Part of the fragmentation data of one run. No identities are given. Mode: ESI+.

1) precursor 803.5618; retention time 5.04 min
159.116; 22 / 323.234; 59 / 341.244; 999 / 342.247; 252 / 343.252; 36 / 355.258; 105 / 356.262; 38 / 359.253; 396 / 360.260; 112 / 373.270; 69 / 377.264; 25

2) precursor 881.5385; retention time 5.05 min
323.088; 52 / 337.254; 138 / 339.264; 97 / 343.253; 46 / 355.260; 999 / 356.266; 291 / 357.275; 920 / 358.278; 294 / 373.270; 933 / 374.275; 276 / 375.287; 179 / 391.278; 125 / 474.328; 44 / 477.295; 62

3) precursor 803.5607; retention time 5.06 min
147.114; 30 / 305.223; 26 / 337.253; 43 / 341.245; 999 / 342.246; 202 / 343.258; 37 / 355.255; 176 / 356.263; 40 / 359.254; 401 / 360.256; 107 / 373.271; 113 / 374.271; 37 / 377.265; 48 / 395.284; 31

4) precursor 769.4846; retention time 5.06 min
195.139; 90 / 209.150; 159 / 221.150; 102 / 277.143; 70 / 277.210; 339 / 278.222; 74 / 279.227; 779 / 280.235; 105 / 337.246; 84 / 355.258; 999 / 356.260; 236 / 361.192; 86 / 373.269; 725 / 374.275; 131

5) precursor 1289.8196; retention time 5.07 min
355.255; 177 / 356.262; 75 / 357.276; 62 / 373.272; 999 / 374.273; 331 / 375.279; 83 / 391.233; 50 / 391.280; 321 / 392.295; 36 / 801.592; 44 / 802.610; 40 / 817.574; 71 / 818.580; 79 / 881.563; 52

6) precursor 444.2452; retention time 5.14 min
120.082; 82 / 122.058; 114 / 137.064; 33 / 138.090; 999 / 139.092; 83 / 140.104; 86 / 149.085; 32 / 179.152; 59 / 207.147; 171 / 233.162; 42 / 235.142; 43 / 251.174; 318 / 252.176; 48 / 444.241; 33

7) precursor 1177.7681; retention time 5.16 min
279.228; 999 / 280.232; 193 / 281.236; 30 / 355.261; 57 / 373.270; 198 / 374.272; 45 / 391.279; 244 / 392.286; 38

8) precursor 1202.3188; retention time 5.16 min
279.231; 999 / 280.232; 304 / 373.266; 165 / 374.276; 64 / 383.176; 110 / 384.184; 92 / 389.191; 68 / 391.282; 901 / 392.284; 154 / 769.483; 173 / 770.492; 94 / 817.577; 790 / 818.575; 464 / 819.567; 86

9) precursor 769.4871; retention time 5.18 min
109.101; 61 / 123.114; 56 / 137.131; 61 / 151.145; 97 / 195.134; 62 / 209.151; 90 / 261.219; 54 / 279.185; 52 / 279.229; 999 / 280.234; 159 / 355.259; 220 / 356.259; 64 / 373.269; 151 / 374.272; 41

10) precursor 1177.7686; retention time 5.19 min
207.062; 22 / 277.213; 29 / 279.228; 999 / 280.232; 225 / 281.235; 32 / 355.263; 75 / 356.259; 35 / 373.270; 296 / 374.237; 24 / 374.283; 82 / 391.280; 192 / 392.285; 66 / 769.336; 27 / 770.493; 30

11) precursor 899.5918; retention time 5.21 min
255.164; 34 / 373.275; 31 / 377.274; 30 / 379.300; 32 / 395.285; 59 / 396.286; 25 / 405.237; 26 / 423.255; 32 / 455.279; 31 / 473.298; 314 / 474.299; 136 / 491.308; 999 / 492.312; 271 / 493.314; 58

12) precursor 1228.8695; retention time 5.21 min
337.251; 22 / 355.259; 287 / 356.264; 83 / 373.270; 999 / 374.271; 315 / 375.277; 60 / 391.281; 803 / 392.282; 312 / 393.294; 60 / 799.567; 30 / 817.580; 205 / 818.578; 90 / 819.580; 46

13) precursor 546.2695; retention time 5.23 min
85.027; 52 / 123.042; 299 / 124.046; 50 / 144.099; 95 / 147.043; 39 / 277.212; 65 / 305.208; 588 / 306.214; 71 / 323.220; 38 / 407.242; 153 / 408.245; 43 / 466.313; 999 / 467.316; 318 / 468.315; 50

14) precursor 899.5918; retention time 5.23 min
137.058; 105 / 255.168; 111 / 357.279; 93 / 373.273; 134 / 377.268; 96 / 391.271; 77 / 395.297; 107 / 429.218; 84 / 431.269; 104 / 473.295; 151 / 474.306; 104 / 491.248; 80 / 491.311; 999 / 492.307; 378

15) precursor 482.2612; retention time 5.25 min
86.096; 75 / 130.066; 118 / 132.079; 126 / 158.094; 396 / 169.130; 128 / 176.105; 999 / 177.109; 82 / 188.141; 510 / 189.147; 71 / 245.161; 167 / 279.168; 99 / 289.188; 585 / 290.192; 87 / 335.184; 130

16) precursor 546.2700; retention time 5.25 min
85.027; 174 / 123.043; 326 / 144.105; 63 / 163.073; 45 / 179.102; 35 / 277.214; 112 / 305.209; 607 / 306.210; 126 / 323.225; 52 / 396.290; 44 / 407.239; 150 / 413.299; 72 / 466.312; 999 / 467.314; 205

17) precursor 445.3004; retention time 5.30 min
81.069; 145 / 95.085; 131 / 109.104; 143 / 138.086; 95 / 148.062; 101 / 149.129; 118 / 171.114; 87 / 172.082; 115 / 173.094; 149 / 181.091; 121 / 219.173; 92 / 427.245; 187 / 428.249; 85 / 445.299; 999

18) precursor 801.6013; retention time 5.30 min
273.182; 22 / 295.143; 20 / 344.252; 58 / 345.254; 21 / 361.282; 644 / 362.286; 178 / 379.211; 21 / 379.292; 999 / 380.295; 198 / 381.305; 29

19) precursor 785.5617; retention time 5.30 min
165.090; 24 / 273.185; 28 / 279.228; 41 / 344.253; 76 / 361.282; 511 / 362.289; 90 / 363.286; 25 / 373.270; 20 / 379.290; 999 / 380.295; 263 / 381.304; 20

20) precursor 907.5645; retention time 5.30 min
263.141; 21 / 273.180; 26 / 361.283; 185 / 362.288; 57 / 365.312; 29 / 379.226; 45 / 379.292; 999 / 380.298; 261 / 381.299; 52 / 445.301; 28 / 467.344; 20 / 501.319; 21

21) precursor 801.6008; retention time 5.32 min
152.070; 54 / 177.054; 76 / 290.200; 57 / 297.238; 54 / 344.255; 81 / 353.239; 54 / 355.251; 119 / 361.283; 705 / 362.289; 116 / 363.281; 55 / 365.317; 88 / 379.291; 999 / 380.289; 273 / 381.305; 57

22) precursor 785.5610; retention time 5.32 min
109.062; 35 / 177.061; 40 / 180.098; 28 / 290.218; 28 / 301.204; 46 / 344.256; 50 / 361.284; 710 / 362.283; 164 / 365.311; 36 / 379.290; 999 / 380.290; 185 / 407.145; 27 / 425.200; 27 / 561.148; 30

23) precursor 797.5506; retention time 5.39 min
126.021; 54 / 263.137; 53 / 277.212; 46 / 337.252; 57 / 343.257; 47 / 353.248; 133 / 355.260; 999 / 356.264; 309 / 357.264; 54 / 371.254; 92 / 373.268; 539 / 374.276; 198 / 389.264; 144 / 390.269; 63

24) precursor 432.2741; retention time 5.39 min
88.021; 738 / 95.089; 811 / 106.064; 511 / 121.098; 533 / 131.082; 567 / 134.025; 590 / 147.041; 664 / 147.111; 999 / 159.115; 964 / 172.118; 454 / 184.128; 454 / 209.127; 522 / 213.159; 766 / 253.193; 760

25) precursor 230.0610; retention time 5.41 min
115.053; 146 / 127.052; 109 / 128.061; 999 / 129.062; 101 / 144.054; 93 / 145.062; 218 / 146.015; 166 / 155.053; 135 / 161.039; 184 / 171.024; 270 / 186.035; 101 / 189.034; 324 / 215.042; 410 / 230.060; 323

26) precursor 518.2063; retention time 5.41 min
95.048; 48 / 145.029; 39 / 162.110; 241 / 163.112; 34 / 164.069; 120 / 173.132; 35 / 333.101; 29 / 370.130; 29 / 375.103; 52 / 393.122; 999 / 394.126; 336 / 395.125; 47 / 515.342; 40 / 516.341; 33

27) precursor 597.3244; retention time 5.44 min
162.053; 117 / 180.099; 934 / 181.103; 133 / 188.068; 519 / 205.101; 221 / 210.091; 610 / 211.091; 212 / 228.099; 142 / 238.084; 999 / 239.087; 130 / 256.095; 171 / 323.168; 305 / 351.169; 95 / 355.263; 138

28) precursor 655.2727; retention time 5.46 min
95.084; 60 / 138.062; 51 / 187.103; 83 / 206.171; 84 / 211.150; 64 / 217.134; 68 / 221.116; 51 / 233.131; 51 / 262.035; 55 / 292.115; 57 / 380.151; 55 / 396.287; 51 / 490.271; 51 / 655.274; 999

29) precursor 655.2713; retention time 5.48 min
120.071; 52 / 146.060; 55 / 170.149; 60 / 228.032; 54 / 265.128; 57 / 275.204; 57 / 309.079; 97 / 369.254; 120 / 409.204; 64 / 611.299; 57 / 615.283; 54 / 653.314; 70 / 653.399; 70 / 655.267; 999

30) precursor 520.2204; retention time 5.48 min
120.078; 74 / 148.060; 110 / 150.091; 140 / 166.084; 147 / 168.098; 261 / 188.065; 67 / 214.027; 161 / 228.046; 999 / 229.050; 201 / 230.059; 74 / 293.179; 72 / 393.121; 418 / 394.125; 180 / 486.315; 82

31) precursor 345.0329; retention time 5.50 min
107.086; 126 / 119.084; 99 / 128.064; 131 / 143.075; 109 / 159.022; 97 / 189.039; 90 / 240.030; 142 / 241.040; 999 / 242.040; 156 / 258.000; 690 / 259.007; 136 / 279.235; 121 / 299.025; 802 / 300.028; 183

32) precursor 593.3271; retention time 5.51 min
162.055; 56 / 177.050; 45 / 180.100; 999 / 181.104; 63 / 225.068; 26 / 301.150; 34 / 303.166; 185 / 304.171; 61 / 343.165; 134 / 344.172; 60 / 345.173; 47 / 466.225; 29 / 468.249; 60 / 514.287; 34

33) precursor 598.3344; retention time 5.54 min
146.059; 311 / 162.053; 999 / 163.056; 115 / 180.074; 102 / 180.100; 545 / 181.104; 455 / 182.106; 213 / 190.047; 393 / 191.042; 150 / 208.057; 717 / 303.166; 75 / 304.173; 75 / 345.169; 136 / 355.258; 101

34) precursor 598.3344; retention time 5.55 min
124.076; 53 / 146.060; 84 / 162.053; 173 / 163.059; 44 / 180.100; 999 / 181.104; 346 / 182.107; 61 / 190.047; 117 / 208.059; 106 / 209.058; 41 / 303.169; 157 / 304.174; 139 / 305.172; 87 / 345.175; 84

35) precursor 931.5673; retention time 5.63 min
202.080; 56 / 302.184; 58 / 313.148; 234 / 315.161; 105 / 325.149; 226 / 437.293; 55 / 443.276; 61 / 487.302; 56 / 615.311; 999 / 616.315; 363 / 617.243; 70 / 617.326; 877 / 618.328; 351 / 619.335; 180

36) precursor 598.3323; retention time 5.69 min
146.058; 59 / 162.053; 999 / 163.056; 101 / 180.100; 363 / 181.103; 66 / 190.048; 440 / 191.052; 47 / 208.058; 431 / 209.062; 41 / 303.168; 40 / 337.252; 27 / 355.257; 31 / 457.252; 29

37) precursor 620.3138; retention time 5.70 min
125.989; 89 / 230.040; 755 / 231.045; 110 / 331.955; 167 / 351.956; 108 / 393.964; 179 / 413.975; 114 / 415.968; 143 / 455.989; 153 / 475.987; 195 / 477.989; 492 / 540.004; 999 / 558.008; 245 / 620.314; 125

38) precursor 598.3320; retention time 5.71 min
146.058; 31 / 147.115; 21 / 162.053; 999 / 163.055; 121 / 180.100; 124 / 181.104; 29 / 190.048; 413 / 191.051; 64 / 208.058; 544 / 209.062; 73 / 337.253; 29 / 355.257; 36 / 457.253; 27

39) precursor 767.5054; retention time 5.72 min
123.115; 123 / 173.134; 80 / 191.139; 76 / 223.166; 77 / 261.222; 77 / 293.212; 221 / 293.244; 999 / 294.248; 196 / 315.227; 171 / 355.249; 149 / 357.273; 139 / 373.270; 176 / 391.233; 86 / 391.281; 229

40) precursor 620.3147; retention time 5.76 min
230.040; 702 / 231.041; 91 / 292.925; 91 / 351.956; 218 / 393.969; 166 / 413.974; 152 / 415.968; 135 / 455.984; 202 / 475.987; 106 / 477.986; 388 / 540.003; 999 / 541.009; 96 / 558.012; 261 / 620.315; 406

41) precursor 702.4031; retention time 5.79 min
199.176; 47 / 229.152; 66 / 277.213; 55 / 287.171; 200 / 293.208; 47 / 297.161; 50 / 315.172; 64 / 333.138; 100 / 333.179; 999 / 334.179; 96 / 402.238; 61 / 446.255; 54 / 474.257; 96 / 587.334; 125

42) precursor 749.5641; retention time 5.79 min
81.068; 95 / 95.085; 68 / 161.129; 82 / 163.145; 74 / 173.129; 84 / 215.179; 76 / 229.190; 71 / 247.162; 104 / 261.220; 150 / 293.244; 517 / 294.243; 204 / 339.265; 126 / 357.275; 999 / 358.283; 214

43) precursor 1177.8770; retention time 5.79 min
208.058; 89 / 213.119; 56 / 293.242; 98 / 315.226; 175 / 333.234; 62 / 337.236; 54 / 357.275; 999 / 358.279; 462 / 375.286; 710 / 376.283; 262 / 397.201; 148 / 749.570; 52 / 750.579; 54 / 767.610; 74

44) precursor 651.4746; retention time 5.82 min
112.081; 88 / 139.073; 69 / 157.103; 80 / 232.129; 106 / 246.122; 83 / 275.197; 86 / 319.182; 77 / 335.215; 282 / 336.214; 111 / 337.230; 999 / 338.220; 148 / 338.259; 119 / 339.249; 85 / 495.269; 68

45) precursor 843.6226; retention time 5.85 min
116.071; 123 / 294.245; 128 / 309.256; 153 / 339.265; 141 / 355.244; 149 / 357.274; 999 / 358.277; 483 / 373.266; 441 / 375.286; 162 / 375.306; 200 / 391.280; 214 / 397.308; 259 / 398.306; 119 / 415.317; 428

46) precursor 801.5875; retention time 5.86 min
309.255; 52 / 337.249; 35 / 355.260; 116 / 356.268; 31 / 357.273; 77 / 358.279; 35 / 373.269; 341 / 374.275; 109 / 375.283; 25 / 391.281; 498 / 392.286; 215 / 413.263; 999 / 414.263; 152 / 431.272; 34

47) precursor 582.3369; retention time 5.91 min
128.051; 20 / 146.059; 999 / 147.063; 117 / 147.115; 27 / 159.113; 24 / 161.135; 24 / 174.054; 476 / 175.055; 65 / 181.121; 23 / 192.064; 524 / 193.067; 50 / 337.241; 25 / 354.251; 22 / 355.258; 39

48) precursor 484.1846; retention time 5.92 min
135.113; 106 / 145.105; 79 / 162.112; 341 / 163.116; 77 / 189.128; 176 / 203.134; 116 / 209.116; 77 / 228.045; 999 / 229.051; 266 / 256.046; 239 / 257.039; 73 / 274.052; 143 / 324.162; 77 / 341.127; 184

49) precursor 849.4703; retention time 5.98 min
119.083; 314 / 120.087; 43 / 135.081; 102 / 281.136; 109 / 285.233; 63 / 315.175; 50 / 412.219; 35 / 415.208; 416 / 416.213; 121 / 417.217; 45 / 437.191; 999 / 438.194; 273 / 439.200; 41 / 480.242; 109

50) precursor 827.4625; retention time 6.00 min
119.083; 73 / 147.057; 34 / 162.058; 33 / 208.060; 146 / 229.061; 33 / 335.216; 34 / 411.259; 45 / 416.229; 48 / 426.252; 39 / 437.111; 49 / 437.189; 999 / 438.191; 348 / 439.190; 69 / 445.299; 40

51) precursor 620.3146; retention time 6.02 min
230.040; 999 / 231.042; 77 / 289.940; 53 / 413.260; 268 / 413.975; 145 / 414.265; 54 / 415.963; 54 / 455.981; 58 / 475.990; 76 / 477.986; 231 / 540.004; 441 / 541.004; 58 / 558.013; 104 / 620.315; 411

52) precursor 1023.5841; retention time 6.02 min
147.039; 88 / 208.059; 351 / 209.076; 55 / 280.120; 56 / 285.237; 195 / 352.154; 55 / 355.264; 96 / 405.310; 59 / 408.247; 117 / 426.258; 999 / 427.262; 210 / 590.324; 68 / 606.247; 59 / 832.700; 57

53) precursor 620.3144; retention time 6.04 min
190.050; 54 / 208.057; 55 / 230.040; 999 / 231.044; 127 / 351.960; 32 / 355.261; 35 / 393.962; 40 / 413.262; 212 / 414.272; 58 / 475.989; 75 / 477.985; 98 / 540.001; 188 / 558.009; 69 / 620.316; 370

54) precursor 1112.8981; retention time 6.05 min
208.058; 999 / 209.056; 152 / 373.277; 71 / 514.319; 65 / 518.313; 255 / 519.333; 71 / 580.292; 70 / 580.335; 302 / 581.317; 108 / 598.331; 358 / 599.341; 89 / 615.359; 88 / 620.308; 177 / 621.306; 71

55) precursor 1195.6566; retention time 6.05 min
162.053; 40 / 190.046; 30 / 208.058; 999 / 209.062; 70 / 355.259; 131 / 562.313; 45 / 563.320; 27 / 580.320; 103 / 581.333; 54 / 598.333; 162 / 599.336; 42 / 620.322; 24 / 1195.641; 21

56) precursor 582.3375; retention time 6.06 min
128.049; 30 / 146.059; 999 / 147.062; 87 / 159.114; 28 / 161.133; 27 / 162.053; 204 / 174.053; 417 / 175.057; 94 / 190.046; 84 / 192.063; 452 / 193.065; 56 / 208.059; 80 / 355.262; 134 / 356.268; 42

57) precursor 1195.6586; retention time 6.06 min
162.052; 35 / 190.049; 23 / 208.059; 999 / 209.062; 172 / 210.060; 21 / 355.256; 53 / 356.269; 27 / 373.270; 25 / 562.311; 58 / 580.324; 147 / 581.325; 37 / 598.332; 182 / 599.239; 24 / 599.341; 66

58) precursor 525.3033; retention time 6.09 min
107.084; 31 / 116.072; 24 / 123.115; 58 / 135.116; 24 / 147.115; 25 / 161.105; 34 / 184.074; 999 / 185.076; 189 / 189.161; 21 / 269.163; 282 / 270.167; 63 / 297.151; 56 / 298.163; 23 / 488.318; 23

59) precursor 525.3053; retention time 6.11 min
104.055; 60 / 107.084; 73 / 116.069; 62 / 133.101; 90 / 135.115; 51 / 145.097; 66 / 150.053; 132 / 184.074; 999 / 185.076; 91 / 197.090; 53 / 269.163; 194 / 270.166; 114 / 297.155; 93 / 339.260; 50

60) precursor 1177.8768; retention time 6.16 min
339.265; 29 / 357.275; 908 / 358.279; 237 / 359.282; 31 / 375.285; 458 / 376.289; 116 / 393.296; 66 / 767.576; 95 / 768.580; 53 / 785.587; 999 / 786.590; 538 / 787.593; 135

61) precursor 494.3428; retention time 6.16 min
85.027; 328 / 123.042; 999 / 124.046; 112 / 147.044; 99 / 149.060; 110 / 149.091; 179 / 163.071; 122 / 184.072; 285 / 215.176; 115 / 227.177; 94 / 305.242; 180 / 333.239; 792 / 334.240; 117 / 494.341; 514

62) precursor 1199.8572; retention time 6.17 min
357.276; 31 / 410.324; 45 / 415.278; 999 / 416.281; 267 / 417.284; 35 / 433.288; 105 / 434.292; 27 / 785.586; 26 / 786.585; 31 / 807.568; 841 / 808.571; 443 / 809.576; 105

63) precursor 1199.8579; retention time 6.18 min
357.276; 29 / 410.323; 44 / 411.327; 25 / 415.278; 930 / 416.281; 230 / 417.286; 40 / 433.288; 98 / 434.295; 23 / 785.589; 34 / 786.590; 39 / 807.570; 999 / 808.573; 497 / 809.576; 131 / 810.579; 22

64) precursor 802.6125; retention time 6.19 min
339.264; 67 / 357.275; 999 / 358.278; 244 / 359.283; 42 / 375.287; 133 / 376.289; 34 / 410.323; 137 / 411.330; 25 / 415.278; 139 / 433.290; 22

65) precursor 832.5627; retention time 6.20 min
155.007; 36 / 216.060; 47 / 229.042; 30 / 268.259; 52 / 299.254; 817 / 300.258; 150 / 379.218; 93 / 422.264; 249 / 423.267; 59 / 438.358; 43 / 440.273; 999 / 441.276; 225 / 442.277; 41

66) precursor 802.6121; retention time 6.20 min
339.265; 63 / 357.275; 999 / 358.278; 259 / 359.285; 34 / 375.286; 138 / 376.289; 22 / 410.322; 116 / 411.325; 37 / 415.278; 226 / 433.288; 33

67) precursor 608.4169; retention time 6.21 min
147.110; 46 / 157.128; 42 / 163.145; 61 / 187.145; 42 / 333.228; 37 / 357.277; 999 / 358.282; 360 / 359.274; 75 / 403.265; 59 / 412.259; 94 / 449.257; 114 / 467.234; 58 / 467.272; 38 / 590.915; 37

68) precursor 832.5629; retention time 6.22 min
216.060; 39 / 268.260; 57 / 299.255; 740 / 300.258; 118 / 379.219; 73 / 422.262; 251 / 423.265; 60 / 440.273; 999 / 441.276; 205 / 442.277; 33

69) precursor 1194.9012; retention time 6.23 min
357.275; 255 / 375.286; 148 / 376.286; 54 / 410.323; 561 / 411.326; 118 / 413.260; 204 / 414.266; 59 / 415.277; 999 / 433.287; 107 / 785.585; 334 / 786.594; 165 / 787.593; 54 / 807.568; 599 / 808.579; 63

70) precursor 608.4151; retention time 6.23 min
99.094; 36 / 163.147; 56 / 195.125; 38 / 221.155; 45 / 261.185; 41 / 261.218; 41 / 289.196; 48 / 339.263; 47 / 343.195; 38 / 357.275; 999 / 358.276; 191 / 359.273; 44 / 431.249; 47 / 467.260; 55

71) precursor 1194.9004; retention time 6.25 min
357.273; 359 / 375.284; 258 / 408.307; 178 / 410.322; 533 / 411.328; 134 / 413.263; 569 / 415.279; 999 / 433.289; 194 / 785.582; 304 / 786.589; 201 / 787.590; 83 / 805.554; 68 / 807.570; 754 / 808.581; 82

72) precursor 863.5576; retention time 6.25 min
299.255; 999 / 300.259; 245 / 357.274; 120 / 398.300; 72 / 415.267; 69 / 415.315; 146 / 416.320; 113 / 435.245; 187 / 453.252; 93 / 468.346; 96 / 471.273; 119 / 473.239; 121 / 473.316; 317 / 475.224; 65

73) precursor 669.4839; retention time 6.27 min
109.100; 45 / 177.052; 48 / 217.119; 55 / 233.235; 45 / 259.137; 60 / 293.210; 39 / 301.152; 54 / 337.219; 57 / 357.281; 80 / 520.231; 40 / 622.026; 56 / 667.444; 94 / 667.522; 39 / 669.486; 999

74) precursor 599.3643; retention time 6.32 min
145.096; 31 / 146.059; 538 / 147.059; 96 / 162.048; 45 / 174.053; 332 / 175.055; 38 / 192.064; 999 / 193.068; 141 / 208.059; 35 / 273.180; 34 / 319.237; 44 / 355.260; 422 / 356.263; 141 / 357.264; 33

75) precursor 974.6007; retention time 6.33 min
184.067; 50 / 192.064; 999 / 193.070; 90 / 355.259; 235 / 356.266; 57 / 393.257; 47 / 543.353; 54 / 544.370; 47 / 582.328; 45 / 582.363; 42 / 584.362; 45 / 604.321; 502 / 605.320; 281 / 606.323; 85

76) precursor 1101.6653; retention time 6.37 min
184.072; 386 / 192.064; 139 / 478.291; 25 / 520.245; 23 / 520.335; 999 / 521.338; 289 / 522.337; 72 / 604.314; 60 / 605.332; 36

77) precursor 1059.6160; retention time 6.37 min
192.064; 61 / 308.288; 30 / 337.269; 113 / 338.272; 38 / 460.283; 107 / 461.279; 24 / 478.288; 999 / 479.290; 220 / 480.303; 34 / 482.317; 49 / 483.315; 38 / 520.332; 27 / 604.318; 77 / 605.326; 22

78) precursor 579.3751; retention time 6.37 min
132.042; 30 / 146.059; 999 / 147.061; 42 / 159.112; 42 / 174.053; 438 / 175.056; 37 / 188.067; 99 / 192.063; 674 / 199.145; 42 / 205.096; 56 / 227.144; 32 / 229.158; 30 / 355.260; 458 / 356.263; 40

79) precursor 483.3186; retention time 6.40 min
86.095; 76 / 104.104; 145 / 105.108; 50 / 121.097; 50 / 124.998; 48 / 160.110; 55 / 184.038; 34 / 184.072; 999 / 185.072; 102 / 203.061; 51 / 220.025; 36 / 299.262; 50 / 308.293; 84 / 309.291; 35

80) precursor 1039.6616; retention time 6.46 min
104.105; 90 / 184.070; 71 / 502.322; 22 / 520.335; 999 / 521.339; 294 / 522.343; 42 / 534.351; 24 / 542.312; 56 / 623.436; 27 / 1039.665; 180

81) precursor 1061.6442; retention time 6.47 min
104.107; 90 / 153.125; 22 / 184.070; 26 / 483.246; 31 / 502.328; 22 / 519.315; 46 / 520.333; 999 / 521.340; 330 / 522.355; 54 / 542.315; 241 / 543.321; 112 / 544.336; 30 / 735.318; 25 / 1054.934; 22

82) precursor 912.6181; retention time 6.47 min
104.104; 204 / 184.074; 100 / 244.127; 105 / 415.289; 54 / 483.247; 198 / 484.244; 58 / 502.333; 36 / 520.336; 999 / 521.343; 355 / 522.342; 87 / 542.317; 574 / 543.326; 79 / 544.334; 53 / 672.431; 47

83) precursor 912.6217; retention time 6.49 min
104.107; 342 / 184.070; 215 / 244.130; 168 / 245.134; 93 / 357.198; 77 / 414.297; 83 / 415.275; 74 / 483.244; 165 / 502.333; 73 / 520.280; 152 / 520.335; 999 / 521.342; 361 / 542.316; 291 / 543.307; 109

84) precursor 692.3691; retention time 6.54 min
86.095; 62 / 144.076; 65 / 147.113; 68 / 165.089; 68 / 187.097; 64 / 195.107; 70 / 196.131; 90 / 198.976; 83 / 214.142; 141 / 277.213; 63 / 288.896; 63 / 303.236; 60 / 304.250; 60 / 692.367; 999

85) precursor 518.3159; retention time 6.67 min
86.095; 36 / 104.104; 307 / 105.110; 44 / 146.981; 392 / 175.068; 34 / 176.992; 29 / 184.072; 331 / 185.071; 28 / 313.229; 27 / 313.271; 271 / 415.218; 36 / 459.245; 999 / 460.248; 139 / 461.262; 32

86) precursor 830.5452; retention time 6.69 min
104.108; 388 / 105.104; 79 / 156.057; 50 / 165.109; 47 / 184.072; 79 / 229.118; 51 / 459.247; 357 / 460.250; 130 / 496.341; 57 / 518.315; 999 / 519.320; 327 / 533.282; 67 / 537.221; 48 / 545.333; 47

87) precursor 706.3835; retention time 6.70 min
123.077; 48 / 137.094; 82 / 157.123; 65 / 168.061; 48 / 171.046; 50 / 180.095; 59 / 193.126; 52 / 197.131; 60 / 205.169; 46 / 280.235; 47 / 307.228; 60 / 316.138; 50 / 393.258; 168 / 706.382; 999

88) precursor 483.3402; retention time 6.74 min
109.053; 71 / 111.080; 68 / 121.099; 106 / 149.093; 75 / 178.121; 70 / 184.025; 75 / 227.135; 75 / 313.273; 158 / 339.281; 111 / 340.293; 94 / 359.195; 72 / 418.327; 69 / 463.276; 68 / 483.341; 999

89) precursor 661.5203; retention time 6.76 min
95.084; 40 / 109.100; 75 / 123.118; 51 / 151.109; 40 / 151.147; 35 / 161.129; 51 / 179.141; 44 / 243.211; 83 / 261.217; 215 / 262.218; 50 / 279.228; 999 / 280.235; 142 / 297.237; 236 / 298.241; 49

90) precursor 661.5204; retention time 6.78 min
109.105; 38 / 121.098; 81 / 137.131; 95 / 147.118; 60 / 165.130; 45 / 173.127; 43 / 187.136; 37 / 243.211; 73 / 261.219; 183 / 262.222; 74 / 279.228; 999 / 280.235; 190 / 293.242; 41 / 297.240; 202

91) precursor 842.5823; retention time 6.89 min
104.105; 294 / 105.110; 58 / 135.102; 34 / 172.106; 30 / 344.178; 32 / 465.235; 38 / 485.260; 334 / 486.265; 52 / 491.278; 35 / 544.256; 61 / 544.335; 999 / 545.338; 259 / 546.326; 44 / 546.346; 54

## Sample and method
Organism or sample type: Mus musculus
Mass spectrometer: maXis
Preparation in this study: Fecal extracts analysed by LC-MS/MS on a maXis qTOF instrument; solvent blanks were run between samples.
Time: before antibiotics
Treatment: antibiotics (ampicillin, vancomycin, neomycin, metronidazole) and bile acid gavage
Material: feces
Method: maXis qTOF, LC-MS/MS
Data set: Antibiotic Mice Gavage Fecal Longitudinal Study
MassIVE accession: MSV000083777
